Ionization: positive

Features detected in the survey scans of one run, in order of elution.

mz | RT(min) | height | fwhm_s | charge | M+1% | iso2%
128.952 | 12.33 | 3.0e1 | 12 | - | - | -
518.308 | 12.33 | 1.5e1 | 3 | - | - | -
497.335 | 12.34 | 6.7e1 | 3 | - | - | -
366.356 | 12.34 | 2.9e1 | 3 | - | - | -
115.966 | 12.34 | 2.1e1 | 7 | - | - | -
110.018 | 12.35 | 2.7e1 | 8 | - | - | -
223.982 | 12.35 | 1.7e1 | 4 | - | - | -
101.067 | 12.35 | 1.4e1 | 8 | - | - | -
371.270 | 12.39 | 3.4e1 | 5 | - | - | -
112.513 | 12.39 | 2.3e1 | 7 | - | - | -
349.292 | 12.40 | 1.4e1 | 6 | - | - | -
111.518 | 12.41 | 3.8e1 | 20 | - | - | -
140.955 | 12.41 | 2.1e1 | 5 | - | - | -
130.962 | 12.41 | 1.3e1 | 5 | - | - | -
141.956 | 12.42 | 5.6e1 | 8 | - | - | -
110.014 | 12.43 | 2.7e1 | 5 | - | - | -
145.947 | 12.44 | 1.6e1 | 4 | - | - | -
143.958 | 12.45 | 4.7e1 | 22 | - | - | -
184.985 | 12.45 | 3.6e1 | 5 | - | - | -
113.012 | 12.46 | 2.2e1 | 23 | - | - | -
165.988 | 12.46 | 1.6e1 | 5 | - | - | -
158.959 | 12.46 | 5.1e1 | 8 | - | - | -
137.961 | 12.47 | 1.4e1 | 7 | - | - | -
140.950 | 12.47 | 1.3e1 | 6 | - | - | -
157.078 | 12.48 | 1.9e1 | 9 | - | - | -
186.969 | 12.49 | 3.8e1 | 5 | - | - | -
128.950 | 12.49 | 2.4e1 | 8 | - | - | -
517.356 | 12.50 | 3.3e1 | 15 | - | - | -
110.017 | 12.50 | 2.8e1 | 4 | - | - | -
112.518 | 12.50 | 2.5e1 | 10 | - | - | -
101.009 | 12.50 | 1.2e1 | 3 | - | - | -
366.364 | 12.51 | 2.6e1 | 4 | - | - | -
186.952 | 12.51 | 2.4e1 | 10 | - | - | -
301.135 | 12.52 | 3.3e1 | 5 | - | - | -
223.982 | 12.52 | 1.5e1 | 5 | - | - | -
145.952 | 12.52 | 2.5e1 | 11 | - | - | -
100.009 | 12.52 | 1.8e1 | 18 | - | - | -
138.977 | 12.53 | 1.6e1 | 5 | - | - | -
140.995 | 12.54 | 3.1e1 | 7 | - | - | -
241.884 | 12.54 | 2.5e1 | 8 | - | - | -
